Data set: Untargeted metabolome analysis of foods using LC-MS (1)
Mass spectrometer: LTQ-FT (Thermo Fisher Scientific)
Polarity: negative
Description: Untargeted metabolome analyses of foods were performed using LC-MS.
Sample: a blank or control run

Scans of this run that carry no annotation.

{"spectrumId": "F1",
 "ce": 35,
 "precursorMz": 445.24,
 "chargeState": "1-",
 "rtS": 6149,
 "ms2": [[241.14, 23], [271.36, 18], [337.34, 23], [353.21, 30], [354.22, 21], [355.42, 22], [381.17, 92], [383.45, 20], [385.20, 22], [387.33, 25], [388.37, 61], [400.20, 19], [401.42, 100], [407.37, 33], [408.37, 59], [409.39, 26], [426.29, 22], [427.13, 72]]}

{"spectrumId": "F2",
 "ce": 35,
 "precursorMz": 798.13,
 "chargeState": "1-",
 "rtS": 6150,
 "ms2": [[283.09, 8], [299.09, 60], [300.13, 21], [340.86, 11], [357.15, 7], [358.33, 14], [373.02, 37], [374.08, 13], [410.41, 8], [446.75, 25], [454.40, 11], [468.35, 14], [513.48, 6], [750.73, 16], [751.71, 100], [760.96, 16], [779.58, 15], [781.72, 7]]}

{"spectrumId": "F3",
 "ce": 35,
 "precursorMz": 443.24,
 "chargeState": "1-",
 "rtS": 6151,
 "ms2": [[227.16, 10], [259.39, 9], [277.32, 30], [335.39, 18], [337.38, 11], [339.18, 13], [353.33, 54], [355.26, 16], [387.38, 100], [388.43, 15], [389.21, 14], [396.24, 9], [397.53, 9], [398.51, 15], [407.40, 87], [425.15, 15], [425.76, 12], [437.51, 8]]}

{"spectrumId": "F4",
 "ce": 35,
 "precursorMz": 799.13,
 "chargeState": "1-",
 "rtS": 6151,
 "ms2": [[225.34, 7], [238.97, 16], [283.11, 16], [299.11, 100], [299.99, 16], [301.16, 20], [357.15, 27], [373.00, 22], [373.80, 8], [374.98, 7], [406.21, 7], [447.70, 12], [454.10, 15], [469.14, 8], [752.53, 64], [754.98, 10], [762.39, 17], [780.75, 8]]}

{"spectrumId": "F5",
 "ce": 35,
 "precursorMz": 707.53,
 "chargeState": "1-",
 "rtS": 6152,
 "ms2": [[299.23, 100], [359.14, 2], [438.35, 3], [591.59, 2], [603.62, 2], [621.37, 3], [653.47, 11], [663.27, 4], [663.95, 3], [671.25, 9], [688.51, 3], [689.76, 9]]}

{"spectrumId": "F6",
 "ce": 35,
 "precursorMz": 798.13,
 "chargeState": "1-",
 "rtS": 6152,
 "ms2": [[223.15, 5], [225.02, 6], [238.89, 7], [282.99, 6], [299.12, 21], [300.06, 14], [357.16, 11], [372.97, 11], [374.05, 18], [447.42, 5], [454.24, 5], [468.39, 6], [743.81, 12], [750.87, 14], [751.52, 100], [761.55, 10], [762.42, 5], [779.54, 7]]}

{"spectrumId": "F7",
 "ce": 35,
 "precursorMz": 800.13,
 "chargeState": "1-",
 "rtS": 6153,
 "ms2": [[225.19, 20], [239.00, 17], [299.01, 100], [300.30, 31], [301.12, 15], [341.58, 11], [357.13, 17], [359.05, 12], [373.15, 48], [375.10, 16], [454.32, 16], [455.34, 16], [456.20, 11], [468.30, 24], [469.32, 30], [561.91, 14], [753.45, 33], [763.37, 36]]}

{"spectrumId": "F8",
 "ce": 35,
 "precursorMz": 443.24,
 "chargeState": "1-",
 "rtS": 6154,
 "ms2": [[213.20, 14], [253.27, 11], [293.14, 12], [309.32, 14], [335.40, 22], [337.31, 26], [339.29, 11], [345.49, 11], [353.38, 53], [355.24, 10], [387.47, 53], [389.43, 26], [398.18, 26], [399.32, 19], [407.38, 100], [414.71, 18], [424.59, 29], [425.44, 43]]}

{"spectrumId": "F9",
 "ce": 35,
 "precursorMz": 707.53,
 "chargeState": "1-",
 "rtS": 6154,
 "ms2": [[282.56, 4], [299.41, 100], [407.26, 4], [579.43, 4], [653.43, 26], [661.32, 5], [663.48, 4], [671.35, 7], [689.15, 12], [689.84, 4]]}

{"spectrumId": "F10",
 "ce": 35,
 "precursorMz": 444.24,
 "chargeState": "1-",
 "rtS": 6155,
 "ms2": [[152.24, 25], [178.94, 22], [224.37, 15], [236.09, 11], [294.02, 12], [338.35, 21], [339.52, 16], [373.39, 12], [381.79, 16], [387.51, 100], [388.44, 22], [389.33, 14], [398.16, 53], [399.85, 23], [407.36, 50], [408.27, 21], [425.47, 80], [426.39, 28]]}

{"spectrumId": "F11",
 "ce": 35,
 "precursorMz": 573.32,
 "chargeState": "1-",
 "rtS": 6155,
 "ms2": [[519.54, 100]]}

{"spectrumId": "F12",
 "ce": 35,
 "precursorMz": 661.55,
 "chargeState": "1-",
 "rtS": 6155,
 "ms2": [[299.34, 100], [303.74, 16], [357.36, 15], [464.47, 38], [509.57, 18], [563.35, 29], [565.37, 15], [597.04, 20], [605.19, 29], [607.47, 48], [615.18, 43], [617.01, 24], [617.64, 96], [623.48, 38], [625.41, 59], [626.33, 22], [643.68, 77], [645.47, 27]]}

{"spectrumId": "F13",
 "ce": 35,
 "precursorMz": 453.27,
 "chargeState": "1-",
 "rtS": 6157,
 "ms2": [[407.32, 100], [435.22, 5]]}

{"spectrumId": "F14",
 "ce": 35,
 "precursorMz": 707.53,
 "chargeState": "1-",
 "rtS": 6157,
 "ms2": [[299.36, 100], [341.38, 3], [359.30, 3], [407.25, 4], [442.41, 3], [649.21, 4], [651.67, 2], [653.39, 18], [660.45, 2], [661.38, 4], [663.33, 5], [671.06, 12], [688.87, 3], [689.63, 7]]}

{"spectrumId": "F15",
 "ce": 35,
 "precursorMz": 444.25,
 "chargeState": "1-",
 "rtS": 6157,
 "ms2": [[181.27, 10], [227.28, 7], [311.50, 8], [337.06, 8], [339.26, 7], [353.40, 25], [354.22, 11], [381.37, 6], [383.52, 12], [384.20, 7], [387.29, 100], [388.42, 28], [389.47, 29], [400.36, 44], [407.33, 47], [408.37, 34], [425.42, 41], [426.32, 20]]}

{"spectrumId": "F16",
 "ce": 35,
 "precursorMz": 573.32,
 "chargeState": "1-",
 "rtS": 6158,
 "ms2": [[519.48, 100]]}

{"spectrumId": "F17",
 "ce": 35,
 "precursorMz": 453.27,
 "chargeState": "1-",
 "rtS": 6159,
 "ms2": [[407.38, 100], [434.98, 4]]}

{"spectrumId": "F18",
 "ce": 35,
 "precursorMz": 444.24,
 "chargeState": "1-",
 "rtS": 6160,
 "ms2": [[178.98, 19], [271.33, 10], [295.23, 13], [338.09, 28], [354.40, 17], [356.45, 12], [358.41, 10], [371.37, 11], [387.49, 100], [388.59, 44], [389.59, 11], [397.35, 11], [399.46, 36], [401.75, 13], [407.40, 54], [408.34, 48], [425.27, 53], [427.33, 12]]}

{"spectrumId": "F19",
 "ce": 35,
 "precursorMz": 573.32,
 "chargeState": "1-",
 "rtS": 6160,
 "ms2": [[519.46, 100]]}

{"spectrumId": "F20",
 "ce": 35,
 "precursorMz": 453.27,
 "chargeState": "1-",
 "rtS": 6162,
 "ms2": [[407.34, 100], [435.17, 5]]}

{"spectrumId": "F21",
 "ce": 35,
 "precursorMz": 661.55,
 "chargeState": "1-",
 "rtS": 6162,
 "ms2": [[285.36, 12], [299.39, 29], [321.13, 12], [327.38, 16], [339.54, 23], [461.45, 18], [478.50, 13], [531.72, 27], [555.92, 24], [560.72, 15], [603.49, 27], [606.78, 12], [617.60, 23], [625.40, 39], [626.33, 15], [643.36, 100], [644.05, 20], [645.46, 21]]}

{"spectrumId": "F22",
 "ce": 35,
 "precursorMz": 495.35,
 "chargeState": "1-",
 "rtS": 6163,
 "ms2": [[268.94, 7], [427.27, 7], [431.04, 58], [433.56, 25], [434.43, 15], [435.34, 6], [437.45, 6], [449.47, 9], [451.45, 24], [452.70, 8], [456.97, 13], [458.16, 15], [459.21, 12], [476.33, 7], [477.36, 100], [478.33, 31], [479.29, 22], [495.26, 9]]}

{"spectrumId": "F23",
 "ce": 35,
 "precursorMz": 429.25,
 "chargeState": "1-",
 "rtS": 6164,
 "ms2": [[159.02, 11], [176.35, 11], [227.13, 14], [263.28, 14], [325.34, 23], [339.39, 100], [341.24, 89], [343.39, 22], [355.26, 16], [357.26, 31], [367.32, 15], [369.33, 23], [374.94, 17], [384.99, 14], [385.61, 14], [410.75, 18], [411.37, 61], [413.38, 15]]}

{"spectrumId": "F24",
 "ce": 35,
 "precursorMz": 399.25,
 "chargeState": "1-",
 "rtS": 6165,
 "ms2": [[152.89, 6], [245.37, 6], [258.93, 6], [325.44, 100], [327.37, 28], [335.30, 4], [336.54, 10], [337.34, 6], [339.38, 15], [341.19, 5], [343.41, 58], [345.57, 13], [353.34, 10], [355.29, 32], [357.29, 5], [362.71, 5], [371.53, 5], [381.23, 52]]}

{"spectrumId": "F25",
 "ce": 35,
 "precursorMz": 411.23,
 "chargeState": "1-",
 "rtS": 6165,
 "ms2": [[277.24, 5], [281.31, 16], [291.00, 3], [305.36, 8], [325.33, 5], [339.33, 100], [343.02, 7], [349.54, 21], [353.14, 8], [357.32, 45], [365.54, 19], [366.65, 3], [367.36, 13], [369.41, 4], [375.27, 12], [390.32, 7], [392.43, 78], [393.45, 88]]}

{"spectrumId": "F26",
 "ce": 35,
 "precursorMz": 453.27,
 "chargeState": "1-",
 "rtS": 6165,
 "ms2": [[200.91, 4], [407.34, 56], [408.44, 100], [435.19, 9], [436.24, 4]]}

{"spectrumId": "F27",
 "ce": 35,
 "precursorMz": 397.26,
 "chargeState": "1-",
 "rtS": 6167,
 "ms2": [[251.23, 2], [325.31, 100], [327.59, 2], [335.61, 8], [337.28, 2], [339.20, 12], [343.31, 59], [351.30, 4], [352.76, 3], [353.50, 6], [379.34, 12]]}

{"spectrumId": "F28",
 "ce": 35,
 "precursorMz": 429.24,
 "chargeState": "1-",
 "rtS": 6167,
 "ms2": [[160.88, 7], [273.29, 6], [311.50, 6], [323.51, 13], [325.47, 9], [339.38, 68], [341.31, 100], [343.32, 19], [357.34, 15], [367.29, 12], [368.97, 9], [370.44, 7], [371.30, 9], [385.11, 21], [393.34, 10], [400.84, 6], [410.56, 25], [411.40, 51]]}

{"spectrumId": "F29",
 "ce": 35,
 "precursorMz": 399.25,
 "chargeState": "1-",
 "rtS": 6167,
 "ms2": [[188.43, 4], [251.04, 9], [283.27, 6], [310.86, 7], [325.36, 100], [327.31, 19], [331.06, 11], [336.62, 5], [337.40, 12], [339.30, 34], [341.36, 10], [343.47, 51], [345.29, 7], [353.42, 5], [355.20, 14], [361.21, 7], [363.14, 16], [381.33, 40]]}

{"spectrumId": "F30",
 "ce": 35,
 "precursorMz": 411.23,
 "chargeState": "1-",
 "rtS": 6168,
 "ms2": [[225.13, 6], [281.43, 8], [335.47, 4], [339.36, 100], [343.32, 7], [349.61, 42], [351.30, 18], [353.31, 11], [357.36, 51], [365.45, 9], [367.16, 29], [375.36, 6], [383.32, 4], [390.56, 17], [391.58, 17], [392.37, 72], [393.37, 92], [395.24, 11]]}

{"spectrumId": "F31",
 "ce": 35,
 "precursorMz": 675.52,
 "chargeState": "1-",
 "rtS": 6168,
 "ms2": [[299.30, 6], [313.21, 5], [419.40, 14], [421.41, 11], [444.61, 7], [530.28, 7], [561.62, 8], [592.87, 23], [613.06, 24], [615.70, 100], [616.86, 13], [619.51, 15], [623.37, 7], [632.94, 6], [639.60, 5], [641.38, 35], [659.69, 75], [660.67, 10]]}

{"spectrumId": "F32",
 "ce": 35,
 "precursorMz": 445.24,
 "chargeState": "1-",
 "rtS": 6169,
 "ms2": [[195.21, 12], [313.38, 13], [339.31, 18], [353.24, 17], [354.33, 27], [381.12, 23], [387.27, 17], [388.47, 46], [389.46, 21], [390.49, 13], [400.35, 16], [401.39, 39], [407.31, 100], [408.36, 29], [409.31, 53], [413.52, 13], [426.29, 16], [427.38, 43]]}

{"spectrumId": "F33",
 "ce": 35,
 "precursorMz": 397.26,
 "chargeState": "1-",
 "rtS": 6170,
 "ms2": [[251.24, 2], [305.55, 3], [325.30, 100], [327.54, 6], [329.22, 3], [335.46, 14], [339.41, 16], [343.34, 68], [351.25, 6], [353.36, 5], [361.14, 2], [378.16, 2], [379.23, 18]]}

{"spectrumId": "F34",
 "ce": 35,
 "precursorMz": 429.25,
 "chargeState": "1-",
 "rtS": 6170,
 "ms2": [[179.19, 7], [263.29, 13], [281.42, 4], [313.40, 5], [325.34, 30], [337.01, 6], [339.33, 100], [341.33, 98], [343.25, 13], [354.56, 5], [357.37, 17], [367.36, 7], [373.28, 7], [385.36, 20], [387.11, 5], [390.95, 8], [393.28, 11], [411.25, 53]]}

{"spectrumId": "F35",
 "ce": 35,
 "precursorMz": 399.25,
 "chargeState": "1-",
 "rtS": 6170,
 "ms2": [[195.11, 4], [216.99, 3], [251.27, 4], [263.35, 4], [315.24, 4], [319.31, 8], [325.35, 100], [327.32, 27], [337.39, 14], [339.28, 26], [341.04, 10], [343.29, 67], [345.32, 26], [353.30, 9], [354.15, 5], [355.27, 24], [361.18, 7], [381.26, 38]]}

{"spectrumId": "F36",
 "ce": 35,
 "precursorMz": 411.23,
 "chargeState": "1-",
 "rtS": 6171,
 "ms2": [[281.35, 13], [323.24, 7], [325.33, 10], [337.01, 5], [338.72, 9], [339.39, 100], [349.43, 33], [353.25, 21], [357.32, 32], [365.58, 18], [366.94, 28], [367.69, 5], [375.31, 9], [383.21, 8], [390.26, 11], [391.46, 17], [392.40, 93], [393.35, 86]]}

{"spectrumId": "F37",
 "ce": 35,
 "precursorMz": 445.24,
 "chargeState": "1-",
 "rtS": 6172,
 "ms2": [[225.17, 29], [277.33, 26], [329.24, 18], [335.20, 21], [337.30, 25], [352.69, 33], [353.46, 38], [354.33, 44], [355.54, 24], [381.11, 62], [387.46, 42], [389.38, 27], [401.29, 100], [407.36, 60], [408.56, 35], [409.32, 50], [426.37, 52], [427.22, 23]]}

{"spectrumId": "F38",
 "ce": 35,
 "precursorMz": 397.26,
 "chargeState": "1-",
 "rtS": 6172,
 "ms2": [[325.37, 100], [327.25, 5], [335.42, 11], [337.26, 4], [338.36, 6], [339.37, 16], [343.28, 68], [351.41, 12], [353.23, 10], [361.36, 6], [369.27, 2], [378.82, 4], [379.42, 17]]}

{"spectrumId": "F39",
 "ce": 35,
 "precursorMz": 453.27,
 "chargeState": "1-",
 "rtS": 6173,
 "ms2": [[200.81, 5], [407.35, 86], [408.41, 100], [435.18, 9], [436.10, 5]]}

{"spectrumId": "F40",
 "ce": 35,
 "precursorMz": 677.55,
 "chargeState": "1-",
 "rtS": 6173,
 "ms2": [[273.46, 13], [561.73, 15], [577.32, 19], [593.19, 12], [602.73, 14], [603.55, 18], [605.58, 25], [607.87, 15], [613.14, 33], [615.72, 96], [616.67, 20], [621.73, 26], [631.21, 22], [638.40, 25], [639.50, 19], [641.36, 20], [659.20, 32], [659.93, 100]]}

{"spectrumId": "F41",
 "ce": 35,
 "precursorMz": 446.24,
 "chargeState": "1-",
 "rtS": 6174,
 "ms2": [[243.27, 20], [255.96, 19], [257.30, 20], [289.19, 22], [336.45, 30], [354.48, 21], [367.50, 19], [371.44, 30], [387.36, 19], [401.51, 100], [402.37, 25], [407.27, 85], [408.28, 54], [409.47, 69], [410.45, 32], [427.60, 36], [429.89, 39], [431.50, 19]]}

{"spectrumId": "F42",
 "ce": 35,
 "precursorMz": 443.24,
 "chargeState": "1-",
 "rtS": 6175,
 "ms2": [[227.16, 11], [271.53, 11], [277.29, 18], [279.28, 12], [303.40, 15], [335.48, 22], [337.38, 14], [339.36, 10], [353.33, 64], [384.10, 9], [387.44, 76], [389.48, 44], [395.48, 13], [399.39, 24], [407.44, 100], [415.47, 19], [424.55, 34], [425.45, 43]]}

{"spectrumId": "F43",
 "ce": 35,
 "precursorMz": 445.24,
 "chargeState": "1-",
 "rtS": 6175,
 "ms2": [[219.25, 18], [235.25, 19], [335.35, 25], [353.46, 22], [354.32, 30], [355.11, 39], [381.10, 46], [388.63, 40], [390.81, 33], [391.65, 14], [399.17, 18], [400.32, 22], [401.40, 100], [403.15, 22], [407.16, 58], [408.42, 47], [409.43, 76], [427.11, 85]]}

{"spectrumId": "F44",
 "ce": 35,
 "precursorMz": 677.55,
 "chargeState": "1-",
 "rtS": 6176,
 "ms2": [[269.09, 10], [339.59, 12], [349.44, 10], [539.10, 7], [549.56, 8], [561.36, 15], [593.05, 16], [613.10, 22], [615.69, 100], [617.77, 7], [619.36, 8], [623.44, 29], [631.62, 15], [632.58, 13], [633.58, 11], [641.60, 24], [642.43, 7], [659.56, 91]]}

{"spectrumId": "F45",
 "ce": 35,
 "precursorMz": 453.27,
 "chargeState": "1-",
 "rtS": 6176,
 "ms2": [[200.91, 6], [391.65, 2], [407.35, 79], [408.36, 100], [435.24, 8], [436.28, 5]]}

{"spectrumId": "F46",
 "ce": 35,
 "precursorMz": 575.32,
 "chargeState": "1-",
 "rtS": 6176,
 "ms2": [[519.45, 96], [520.44, 100], [521.50, 55], [531.39, 3], [538.36, 3], [539.33, 5], [557.27, 3]]}

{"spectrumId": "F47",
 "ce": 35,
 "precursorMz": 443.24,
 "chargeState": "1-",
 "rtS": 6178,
 "ms2": [[198.94, 8], [243.19, 6], [259.37, 13], [277.26, 8], [283.33, 8], [337.36, 9], [339.35, 10], [353.39, 56], [387.38, 73], [388.37, 13], [389.29, 26], [399.38, 19], [400.21, 9], [401.35, 7], [407.28, 100], [424.15, 11], [424.80, 9], [425.48, 37]]}

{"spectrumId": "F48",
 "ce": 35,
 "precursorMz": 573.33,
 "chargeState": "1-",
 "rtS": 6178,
 "ms2": [[403.64, 5], [457.06, 4], [503.60, 2], [519.43, 100], [520.49, 52], [521.44, 61], [531.12, 5], [537.27, 4], [539.42, 4]]}

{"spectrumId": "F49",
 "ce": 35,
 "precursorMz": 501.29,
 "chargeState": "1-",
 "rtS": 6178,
 "ms2": [[178.99, 33], [261.33, 4], [285.47, 4], [389.37, 96], [405.43, 4], [429.37, 47], [433.48, 8], [441.30, 5], [447.24, 100], [449.34, 7], [455.26, 11], [457.46, 24], [458.45, 4], [459.48, 5], [465.19, 5], [473.33, 5], [482.58, 4], [483.21, 47]]}

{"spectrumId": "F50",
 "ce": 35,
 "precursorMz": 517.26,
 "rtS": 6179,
 "ms2": [[331.37, 2], [425.34, 4], [449.51, 2], [459.41, 2], [463.35, 100], [471.28, 5], [473.32, 5], [475.22, 3], [481.35, 6], [499.39, 6], [502.48, 2]]}

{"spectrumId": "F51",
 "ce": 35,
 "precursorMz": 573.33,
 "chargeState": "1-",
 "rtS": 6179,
 "ms2": [[519.47, 100], [520.47, 58], [555.44, 3], [556.53, 3]]}

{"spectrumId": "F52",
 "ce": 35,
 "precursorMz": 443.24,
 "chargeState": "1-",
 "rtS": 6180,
 "ms2": [[171.11, 15], [213.00, 18], [259.36, 16], [277.39, 23], [293.21, 19], [321.07, 19], [335.38, 26], [337.20, 24], [353.39, 93], [355.34, 30], [385.32, 44], [387.40, 100], [388.63, 41], [399.43, 57], [407.42, 89], [415.45, 16], [424.53, 21], [425.30, 95]]}

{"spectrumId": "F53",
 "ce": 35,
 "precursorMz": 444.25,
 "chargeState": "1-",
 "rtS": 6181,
 "ms2": [[302.14, 13], [353.38, 54], [354.23, 24], [356.40, 14], [358.30, 10], [383.65, 28], [387.43, 97], [388.32, 13], [389.41, 30], [390.36, 14], [399.29, 41], [400.20, 26], [405.19, 11], [407.29, 100], [408.19, 29], [425.40, 51], [426.32, 31], [437.51, 12]]}

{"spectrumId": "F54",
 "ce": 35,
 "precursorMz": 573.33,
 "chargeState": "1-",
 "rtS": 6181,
 "ms2": [[519.45, 100]]}

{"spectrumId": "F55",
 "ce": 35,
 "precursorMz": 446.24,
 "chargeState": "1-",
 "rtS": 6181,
 "ms2": [[207.87, 15], [221.14, 18], [289.30, 13], [340.26, 17], [354.39, 14], [359.18, 15], [365.18, 12], [388.31, 21], [401.68, 48], [402.54, 43], [407.64, 15], [408.51, 30], [409.23, 19], [410.39, 22], [412.34, 16], [427.44, 84], [429.39, 100], [431.37, 29]]}

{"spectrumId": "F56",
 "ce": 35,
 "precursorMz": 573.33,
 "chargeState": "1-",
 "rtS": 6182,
 "ms2": [[461.47, 2], [519.49, 93], [520.51, 100], [521.42, 61], [531.32, 5], [539.26, 10], [557.39, 5]]}

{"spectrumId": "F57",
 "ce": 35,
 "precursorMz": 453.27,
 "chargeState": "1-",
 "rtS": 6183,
 "ms2": [[407.32, 100], [435.07, 4]]}

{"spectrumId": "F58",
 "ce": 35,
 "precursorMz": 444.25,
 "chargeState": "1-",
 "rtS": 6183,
 "ms2": [[197.15, 14], [260.07, 17], [277.29, 12], [326.81, 8], [336.29, 8], [353.26, 46], [354.33, 17], [383.26, 10], [387.45, 100], [388.38, 19], [389.55, 18], [398.07, 8], [399.31, 13], [405.25, 8], [407.42, 60], [408.27, 62], [425.41, 25], [426.32, 13]]}

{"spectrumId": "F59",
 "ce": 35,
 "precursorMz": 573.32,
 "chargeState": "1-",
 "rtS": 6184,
 "ms2": [[519.54, 100]]}

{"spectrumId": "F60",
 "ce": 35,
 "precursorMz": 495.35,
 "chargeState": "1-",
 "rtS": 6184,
 "ms2": [[374.86, 5], [423.40, 11], [428.00, 5], [431.17, 43], [433.53, 13], [435.58, 7], [437.39, 5], [448.76, 6], [449.89, 9], [451.43, 23], [457.25, 18], [458.19, 8], [459.28, 15], [476.57, 18], [477.50, 100], [478.84, 44], [480.18, 17], [495.21, 10]]}

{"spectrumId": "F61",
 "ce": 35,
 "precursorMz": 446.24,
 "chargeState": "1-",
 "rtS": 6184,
 "ms2": [[326.23, 15], [354.21, 17], [359.10, 19], [382.55, 14], [383.27, 20], [388.40, 17], [389.35, 44], [401.43, 100], [402.29, 18], [408.34, 19], [410.37, 30], [413.49, 17], [419.37, 18], [427.29, 32], [428.38, 17], [429.35, 25], [430.10, 13], [431.32, 47]]}

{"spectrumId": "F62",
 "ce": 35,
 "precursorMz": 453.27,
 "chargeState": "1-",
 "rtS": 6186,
 "ms2": [[407.38, 100], [435.06, 5]]}

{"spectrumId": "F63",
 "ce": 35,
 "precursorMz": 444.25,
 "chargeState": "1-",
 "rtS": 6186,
 "ms2": [[259.32, 17], [337.31, 17], [339.41, 27], [343.16, 14], [353.63, 40], [354.50, 17], [369.63, 18], [387.34, 100], [388.59, 49], [389.65, 17], [392.49, 14], [399.37, 39], [407.34, 94], [408.46, 82], [415.49, 19], [425.33, 96], [426.38, 19], [429.05, 21]]}

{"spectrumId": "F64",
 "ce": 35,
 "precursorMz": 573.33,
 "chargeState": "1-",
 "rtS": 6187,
 "ms2": [[519.43, 100]]}

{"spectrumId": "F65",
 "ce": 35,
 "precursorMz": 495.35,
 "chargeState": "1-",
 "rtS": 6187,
 "ms2": [[405.42, 4], [408.76, 6], [412.97, 6], [419.05, 4], [423.31, 19], [431.11, 50], [433.60, 9], [449.24, 4], [451.23, 16], [457.23, 19], [458.64, 7], [459.32, 16], [476.76, 4], [477.46, 100], [478.40, 12], [479.27, 15], [480.17, 18], [495.18, 14]]}

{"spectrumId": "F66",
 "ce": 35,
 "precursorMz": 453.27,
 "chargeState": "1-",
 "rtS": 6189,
 "ms2": [[407.34, 100], [435.08, 5]]}

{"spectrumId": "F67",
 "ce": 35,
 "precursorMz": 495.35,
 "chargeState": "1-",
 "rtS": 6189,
 "ms2": [[240.82, 10], [242.97, 10], [369.21, 5], [423.47, 13], [431.08, 56], [433.36, 9], [435.57, 4], [449.41, 5], [450.40, 5], [451.46, 12], [453.03, 5], [459.27, 11], [466.59, 5], [476.59, 25], [477.50, 100], [479.07, 33], [480.28, 9], [495.27, 9]]}

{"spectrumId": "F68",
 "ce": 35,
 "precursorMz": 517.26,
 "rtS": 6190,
 "ms2": [[459.43, 3], [463.33, 100], [463.97, 2], [471.28, 8], [473.50, 6], [481.19, 3], [499.52, 5]]}

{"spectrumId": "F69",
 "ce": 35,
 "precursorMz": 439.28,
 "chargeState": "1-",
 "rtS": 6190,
 "ms2": [[153.14, 5], [209.12, 5], [250.93, 6], [273.48, 7], [342.35, 5], [359.30, 3], [365.39, 4], [367.21, 27], [377.55, 11], [379.38, 11], [381.53, 59], [393.56, 12], [395.64, 10], [400.13, 4], [401.16, 5], [403.26, 31], [419.62, 8], [421.40, 100]]}

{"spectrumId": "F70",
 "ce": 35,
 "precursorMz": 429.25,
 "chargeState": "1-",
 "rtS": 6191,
 "ms2": [[185.06, 14], [321.34, 17], [325.32, 24], [327.38, 11], [329.54, 11], [339.35, 85], [341.37, 100], [343.47, 16], [357.45, 30], [369.49, 15], [371.14, 23], [372.13, 27], [383.21, 12], [385.60, 9], [399.50, 9], [411.38, 92], [413.16, 10], [423.93, 10]]}

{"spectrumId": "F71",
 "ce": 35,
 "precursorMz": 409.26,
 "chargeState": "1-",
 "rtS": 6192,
 "ms2": [[197.17, 7], [281.34, 22], [321.27, 5], [325.34, 8], [326.42, 6], [331.15, 5], [339.30, 83], [341.35, 8], [343.31, 6], [349.45, 30], [351.02, 13], [357.33, 35], [367.39, 31], [375.07, 21], [390.39, 24], [392.22, 100], [393.30, 75], [395.10, 12]]}

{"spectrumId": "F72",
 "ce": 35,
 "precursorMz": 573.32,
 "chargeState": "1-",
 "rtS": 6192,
 "ms2": [[519.51, 100], [520.51, 54]]}

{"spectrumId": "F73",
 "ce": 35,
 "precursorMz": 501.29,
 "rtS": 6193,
 "ms2": [[179.01, 30], [265.02, 4], [379.09, 6], [389.42, 79], [394.04, 4], [427.07, 3], [429.36, 30], [446.09, 9], [447.33, 100], [455.39, 16], [456.73, 9], [457.42, 11], [459.62, 3], [465.31, 9], [471.05, 3], [483.15, 36], [484.42, 6], [499.29, 6]]}

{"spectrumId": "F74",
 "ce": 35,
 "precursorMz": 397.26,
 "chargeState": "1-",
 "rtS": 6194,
 "ms2": [[271.26, 3], [277.04, 2], [309.52, 5], [312.28, 5], [313.19, 3], [323.29, 2], [325.38, 100], [335.36, 24], [337.31, 4], [339.33, 44], [343.39, 74], [351.41, 6], [353.35, 15], [354.41, 4], [359.18, 5], [361.44, 3], [376.38, 2], [379.32, 25]]}
